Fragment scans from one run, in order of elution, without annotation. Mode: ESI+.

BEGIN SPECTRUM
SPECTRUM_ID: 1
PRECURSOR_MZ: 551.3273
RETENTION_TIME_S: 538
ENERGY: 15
        mz  rel. int.
  551.3286        100
  137.0099         34
  383.1830         34
  124.1141         29
  421.7406         25
  124.9703         23
  392.3209         23
  375.7053         20
  232.8090         20
  387.7792         20
  521.3082         18
  305.3077         18
  112.8930         17
  140.0704         16
  414.8302         16
  538.9462         16
  184.8887         15
  508.7810         15
  171.1189         14
  177.0780         14
  309.0634         14
  353.2849         14
  413.8115         14
  501.1589         14
  509.2791         14
  535.4214         14
  213.1256         13
  345.2923         13
  418.3309         13
  430.2616         13
  188.0242         13
  332.3071         13
  383.1460         13
  291.1944         12
  246.7268         12
  438.1795         12
END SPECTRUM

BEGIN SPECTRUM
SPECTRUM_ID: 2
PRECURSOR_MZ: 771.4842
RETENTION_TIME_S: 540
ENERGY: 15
        mz  rel. int.
  771.4850        100
  306.0509          3
  685.3740          2
  748.4178          1
  507.2805          1
  199.0929          1
  686.3779          1
  553.4575          1
  287.1474          1
END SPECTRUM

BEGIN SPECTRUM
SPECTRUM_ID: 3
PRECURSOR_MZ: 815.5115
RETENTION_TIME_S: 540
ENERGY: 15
        mz  rel. int.
  815.5112        100
  242.2570          2
  375.2035          2
  601.9739          1
  315.9834          1
  641.2301          1
  280.9481          1
  740.7247          1
  719.7164          1
  249.7881          1
  601.1807          1
  607.5840          1
  694.1277          1
  744.0452          1
  639.0806          1
  674.9571          1
  688.2481          1
  184.0726          1
  610.0741          1
  749.3990          1
  491.2519          1
  780.6500          1
  205.0238          1
  488.2241          1
  699.3256          1
  728.7123          1
  271.1551          1
  730.3992          1
  780.5952          1
  359.1096          1
  594.7220          1
  623.1176          1
  417.8004          1
  574.8329          1
  589.5273          1
  244.2442          1
END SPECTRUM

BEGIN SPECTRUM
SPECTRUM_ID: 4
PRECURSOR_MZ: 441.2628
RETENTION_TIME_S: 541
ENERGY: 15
        mz  rel. int.
  441.2581        100
  313.8306         98
  350.4241         59
  200.8611         51
  313.0898         40
  400.1792         40
  323.1755         33
  286.7027         32
  377.8574         30
  150.1865         29
  184.8896         29
  256.2034         29
  171.1484         25
  248.7201         25
  150.9921         24
  215.0887         24
  246.8929         24
  186.0609         22
END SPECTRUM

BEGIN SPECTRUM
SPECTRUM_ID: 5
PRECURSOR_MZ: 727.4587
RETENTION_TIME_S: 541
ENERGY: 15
        mz  rel. int.
  727.4593        100
  641.3447          2
  287.1464          1
  375.1998          1
  463.2414          1
END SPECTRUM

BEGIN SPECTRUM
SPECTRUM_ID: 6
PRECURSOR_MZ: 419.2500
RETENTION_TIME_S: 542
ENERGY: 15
        mz  rel. int.
  377.2889        100
  143.1687         63
  296.1982         55
  177.1042         47
  321.1462         43
  342.2653         39
  163.0080         33
  227.1951         29
  376.2612         29
  391.2597         29
  187.0236         27
END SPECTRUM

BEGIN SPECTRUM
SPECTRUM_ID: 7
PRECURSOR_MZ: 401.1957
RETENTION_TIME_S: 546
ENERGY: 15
        mz  rel. int.
  220.0450        100
  341.0410         98
  401.1938         84
  340.3558         76
  362.1990         76
  279.1434         66
  135.0840         64
  316.2050         62
  285.1846         60
  263.8772         58
  283.2613         58
  184.8181         52
  284.2640         51
  349.1986         48
  200.8637         46
  244.8356         46
  148.1682         44
  283.2671         42
  232.0995         38
  276.0499         38
  373.2145         38
  140.8416         36
  198.8654         32
  194.0949         30
  359.1303         30
  284.2591         18
END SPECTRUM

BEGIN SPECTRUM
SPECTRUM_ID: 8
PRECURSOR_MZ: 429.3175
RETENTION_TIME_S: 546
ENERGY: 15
        mz  rel. int.
  429.3155        100
  311.2957          8
  201.8652          7
  141.0653          6
  152.8916          6
  291.1548          5
  335.0497          5
  362.1860          5
  381.7773          5
  255.1697          4
  406.2128          4
  182.1065          4
  347.7330          4
  282.9912          3
  324.0963          3
  285.8627          3
  412.2636          3
  225.9310          3
  309.7142          3
  312.1717          3
  329.1513          2
  338.3327          2
  268.1028          2
  403.7696          2
END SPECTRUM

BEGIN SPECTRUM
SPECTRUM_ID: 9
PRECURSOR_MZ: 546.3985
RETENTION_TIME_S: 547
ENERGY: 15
        mz  rel. int.
  429.8941        100
  109.0637         65
  199.1147         61
  103.0128         59
  371.2924         58
  227.1778         56
  200.8621         53
  202.8832         50
  300.8085         44
  286.8692         42
  140.0685         41
  109.0248         39
  291.2328         39
  514.8026         38
  529.3730         38
  344.8529         35
  241.1769         32
  529.7060         32
  275.1708         30
  418.3362         30
  121.0652         29
  161.0270         29
  216.8336         29
  380.0437         29
  525.2788         29
  491.1546         27
  493.2444         27
  515.2987         26
  133.0866         24
  343.1542         24
  466.7467         24
  335.2578         23
  353.2886         23
  363.0214         23
  373.2281         23
  461.2599         23
END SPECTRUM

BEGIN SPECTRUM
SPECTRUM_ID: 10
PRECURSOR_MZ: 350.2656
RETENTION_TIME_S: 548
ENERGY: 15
        mz  rel. int.
  304.2639        100
  132.9008         98
  109.0158         75
  121.0652         71
  258.8476         62
  269.8883         62
  326.7210         60
  115.0953         58
  331.0493         58
  186.0896         57
  304.2982         57
  306.2678         57
  339.2176         55
  325.3880         52
  132.8377         51
  181.8972         51
  238.8802         51
  242.1956         51
  156.8720         50
  109.0643         49
  225.2632         49
  282.2485         48
  343.8912         48
  162.0104         46
  212.0229         46
  145.9759         45
  345.1275         45
  192.0886         43
  249.2390         43
  283.8824         43
  294.0692         43
  343.9571         43
  252.9550         42
  256.1175         42
  143.9320         40
  244.1416         40
END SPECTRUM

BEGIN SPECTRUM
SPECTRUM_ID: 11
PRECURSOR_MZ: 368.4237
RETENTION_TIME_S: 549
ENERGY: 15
        mz  rel. int.
  368.4262        100
  328.2585          7
  312.2180          6
  184.8864          3
  224.9171          3
  225.1565          3
  259.8067          3
  282.2811          3
  188.0777          3
  283.0590          3
  328.9720          3
  170.1006          3
  348.2385          3
  348.9028          3
  233.0375          2
  324.3277          2
END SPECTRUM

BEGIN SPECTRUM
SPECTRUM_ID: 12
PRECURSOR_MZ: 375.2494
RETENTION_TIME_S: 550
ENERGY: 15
        mz  rel. int.
  375.2522        100
  331.2444         21
  176.1416         21
  149.1329         19
  356.2121         17
  210.0620         17
  321.1462         16
  228.2035         14
  233.0734         13
  263.1045         13
  171.0657         12
  155.0815         12
  272.1095         11
  334.0347         11
  205.0092         10
  307.1451         10
  284.2942          9
  183.0958          8
  231.1181          8
  256.0987          8
  281.2190          8
  317.3494          8
  368.2407          8
  359.0576          8
END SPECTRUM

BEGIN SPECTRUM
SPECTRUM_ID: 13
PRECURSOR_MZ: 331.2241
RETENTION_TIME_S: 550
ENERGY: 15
        mz  rel. int.
  331.2203        100
  220.1102         78
  105.0700         73
  240.2743         67
  119.0869         60
  248.1752         58
  275.2151         58
  171.0972         53
  159.1158         49
  243.0466         47
  170.1097         40
  288.2917         38
  314.0937         31
END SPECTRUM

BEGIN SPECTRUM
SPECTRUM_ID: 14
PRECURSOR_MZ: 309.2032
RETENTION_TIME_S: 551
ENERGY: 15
        mz  rel. int.
  235.7943        100
  253.8445        100
  277.2074         98
  309.2039         95
  253.1258         93
  147.0650         88
  267.8219         82
  297.9642         79
  259.7103         77
  200.0797         73
  175.8332         71
  103.9371         70
  173.8602         70
  260.8069         66
  108.0663         61
  286.9828         61
  195.0552         59
  141.9487         59
  203.1468         55
  221.8499         55
  184.8902         54
  195.8496         54
  198.2092         54
  225.8693         54
  109.8686         52
  174.1096         52
  235.2950         52
  306.3680         52
  240.9523         50
  120.0783         48
  244.0468         48
  280.7615         48
  131.0862         46
  198.8307         46
  155.0135         46
  233.9676         46
END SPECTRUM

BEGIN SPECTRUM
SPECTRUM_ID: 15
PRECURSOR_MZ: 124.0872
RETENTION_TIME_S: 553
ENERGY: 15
        mz  rel. int.
  124.0853        100
END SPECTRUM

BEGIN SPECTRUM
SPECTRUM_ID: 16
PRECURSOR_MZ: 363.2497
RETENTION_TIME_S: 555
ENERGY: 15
        mz  rel. int.
  173.0730        100
  332.1121         85
  344.8430         73
  212.9284         70
  166.0670         61
  135.9537         58
  173.0240         52
  201.8593         51
  199.1199         48
  276.1694         48
  191.1401         45
  263.1340         42
END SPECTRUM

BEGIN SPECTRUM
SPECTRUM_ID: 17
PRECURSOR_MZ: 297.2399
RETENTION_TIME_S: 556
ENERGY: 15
        mz  rel. int.
  297.2405        100
  190.9451         27
  254.1121         25
  122.1431         25
  222.8424         24
  119.0894         23
  133.0627         23
  233.8202         23
  106.1467         21
  200.8633         20
  232.9525         20
  130.9778         19
  148.0469         19
  237.8694         19
  181.8413         19
  116.8925         17
  136.9756         17
  212.1524         16
  249.7405         16
  263.3257         16
  124.8896         15
  210.8611         15
  214.9705         15
  168.1768         15
  259.1378         15
  265.2130         14
  171.2147         14
  247.9875         14
  287.3552         14
  155.8036         13
  128.1600         13
  136.9290         13
  160.0029         13
  163.9038         13
  205.8756         13
  222.2029         13
END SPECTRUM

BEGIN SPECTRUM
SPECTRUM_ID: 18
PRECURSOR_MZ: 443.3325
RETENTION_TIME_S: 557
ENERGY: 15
        mz  rel. int.
  443.3331        100
  423.4118          2
  200.8575          1
  207.0817          1
  326.0916          1
  403.6537          1
  228.0452          1
  432.0737          1
  315.2220          1
  329.0404          1
  423.0160          1
  323.9169          1
  418.4120          1
  320.4000          1
  153.8565          1
  405.9797          1
  260.8399          1
  352.0255          1
  292.1987          1
  436.3131          1
  365.1833          1
  170.9573          1
END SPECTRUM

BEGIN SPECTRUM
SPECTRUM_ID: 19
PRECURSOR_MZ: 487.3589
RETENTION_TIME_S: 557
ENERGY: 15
        mz  rel. int.
  487.3590        100
  201.9855          1
  196.8773          1
  460.0640          1
  381.0583          1
  158.9640          1
  241.0375          1
  395.7711          1
  320.1381          1
  364.2092          1
  443.2138          1
  277.2166          1
  405.1911          1
  212.9023          1
  375.9091          1
  436.4855          1
  210.9385          1
  343.6654          1
END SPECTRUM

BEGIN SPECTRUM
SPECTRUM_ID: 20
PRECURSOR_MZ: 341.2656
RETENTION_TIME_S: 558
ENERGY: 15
        mz  rel. int.
  341.2617        100
  212.9361         14
  283.0988         14
  303.1924         14
  257.1399         13
  200.8568         12
  157.0761         11
  116.0703         10
  218.0593         10
  249.0537         10
  216.8368          9
  234.8951          9
  338.6695          9
END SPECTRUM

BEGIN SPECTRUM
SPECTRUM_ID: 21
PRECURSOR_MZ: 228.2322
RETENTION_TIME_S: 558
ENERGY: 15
        mz  rel. int.
  147.0709        100
  213.0764         78
  171.1346         71
  190.1265         66
  184.1089         63
  209.1707         63
  135.0916         58
  228.2292         54
  120.0787         46
  174.1333         46
  153.0687         37
  188.0592         37
END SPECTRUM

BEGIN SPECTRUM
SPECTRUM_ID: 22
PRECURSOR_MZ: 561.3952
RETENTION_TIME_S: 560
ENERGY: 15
        mz  rel. int.
  561.3958        100
  318.1933          2
  132.8323          2
  129.8920          2
  147.8244          2
  496.5886          2
  473.4399          2
  278.2725          2
  232.1460          2
  142.1813          2
  441.1689          2
  202.9356          2
  298.8670          2
  377.7830          2
  186.9196          2
  215.0634          2
  299.3517          2
  375.1891          2
  539.5601          2
  123.0575          1
  147.9110          1
  280.9314          1
  449.5423          1
  458.9112          1
  366.4175          1
  421.2507          1
  113.1343          1
  112.0232          1
  165.0800          1
  424.2691          1
  239.1781          1
  344.1600          1
  389.4035          1
  413.8515          1
  453.4777          1
  497.3513          1
END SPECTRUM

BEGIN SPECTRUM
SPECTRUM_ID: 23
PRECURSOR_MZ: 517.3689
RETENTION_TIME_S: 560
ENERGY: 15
        mz  rel. int.
  517.3693        100
  490.0219          1
  266.0885          1
  349.1851          1
  429.9656          1
  329.2090          1
  344.2458          1
  366.2658          1
  502.7442          1
  354.0745          1
  184.8914          1
  367.7701          1
  391.2711          1
  180.0549          1
  286.1332          1
  380.9513          1
  241.2714          1
  444.3785          1
  471.8215          1
  359.0617          1
  377.2510          1
  378.1030          1
  216.8331          1
  218.8330          1
  391.1422          1
  434.4092          1
  411.7862          1
  149.1321          1
END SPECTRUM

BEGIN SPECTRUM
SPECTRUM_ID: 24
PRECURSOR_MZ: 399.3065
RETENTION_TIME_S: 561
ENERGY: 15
        mz  rel. int.
  399.3047        100
  395.2328         26
  283.2635          8
  164.9209          3
  378.4002          3
  219.0139          2
  239.9196          2
  302.8362          2
  291.1346          2
  218.1092          2
  178.9822          1
  363.4315          1
  199.1205          1
  260.8442          1
  198.9032          1
  264.2742          1
  220.9395          1
  141.9841          1
  246.1524          1
  129.0675          1
  186.9129          1
  296.2884          1
  297.2069          1
  200.8587          1
  245.7801          1
  266.0781          1
  277.1643          1
  333.3543          1
  389.8693          1
END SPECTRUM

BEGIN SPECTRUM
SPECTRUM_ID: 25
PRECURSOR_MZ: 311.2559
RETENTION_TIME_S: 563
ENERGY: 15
        mz  rel. int.
  311.2603        100
  184.8909        100
  272.1511         63
  156.0780         48
  165.0735         42
  199.1221         42
  122.0724         41
  180.0913         41
  284.2437         41
  232.8958         33
  161.0993         33
  294.1893         33
  283.1852         30
  155.8363         29
  220.0186         28
END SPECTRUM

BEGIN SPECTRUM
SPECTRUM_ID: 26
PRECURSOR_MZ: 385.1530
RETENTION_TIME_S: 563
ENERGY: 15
        mz  rel. int.
  385.1565        100
  170.9375         93
  312.0676         76
  202.8800         67
  190.0992         55
  208.0315         52
  296.3233         52
  368.9837         50
  181.0170         48
  274.8636         48
  184.8863         45
  268.1154         43
  308.9058         43
  205.0218         38
  216.8348         38
  218.0856         36
END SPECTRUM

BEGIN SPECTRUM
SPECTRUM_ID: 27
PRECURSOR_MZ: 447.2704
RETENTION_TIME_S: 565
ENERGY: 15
        mz  rel. int.
  447.2715        100
  375.2365          4
  214.8103          4
  387.2581          4
  228.0485          3
  242.0642          3
  258.8266          3
  347.1206          3
  379.2770          3
  266.7701          3
  320.2744          3
  291.9220          3
  184.8872          3
  241.8013          3
  164.9221          2
  198.8680          2
  283.0397          2
  367.0911          2
  189.7924          2
  345.7276          2
  106.8768          2
  199.0559          2
  171.9963          2
  232.8125          2
  347.9494          2
  243.1251          2
  383.1970          2
  210.9329          2
  393.1323          2
  268.0367          2
  284.0741          2
  334.0170          2
  249.2324          2
  327.0374          2
  383.1859          2
  216.1747          2
END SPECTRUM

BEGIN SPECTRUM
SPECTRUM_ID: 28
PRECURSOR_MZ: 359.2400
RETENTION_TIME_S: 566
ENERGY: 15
        mz  rel. int.
  359.2386        100
  164.9303         11
  268.3033         11
  132.9864          8
  235.0514          8
  291.7801          7
  163.1783          7
  154.8449          6
  283.2385          6
  351.1680          6
  282.3551          5
  261.1332          5
  352.9362          5
  147.1199          5
  168.0528          5
  186.2208          5
  167.0748          4
END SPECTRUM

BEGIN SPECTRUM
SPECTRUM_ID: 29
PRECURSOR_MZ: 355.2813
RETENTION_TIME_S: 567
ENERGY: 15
        mz  rel. int.
  355.2816        100
  353.1730         18
  219.0667         10
  255.1584          9
  151.0985          9
  230.1944          7
  191.0863          7
  208.1458          6
  182.0187          5
  210.9379          5
  253.1554          5
  338.3470          5
  269.1709          5
  144.9866          4
  315.1890          4
END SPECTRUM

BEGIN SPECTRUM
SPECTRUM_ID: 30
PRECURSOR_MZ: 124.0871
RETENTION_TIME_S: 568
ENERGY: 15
        mz  rel. int.
  124.0854        100
  124.0894         99
  115.0577         93
  109.0331         70
  103.8750         61
  116.9834         46
  107.8902         44
  121.9939         42
  103.0033         38
  107.1137         38
  107.9456         36
  111.9695         30
  105.9426         29
  106.0226         29
  108.0285         29
  117.8406         29
END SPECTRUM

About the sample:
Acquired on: Waters SYNAPT G2-S
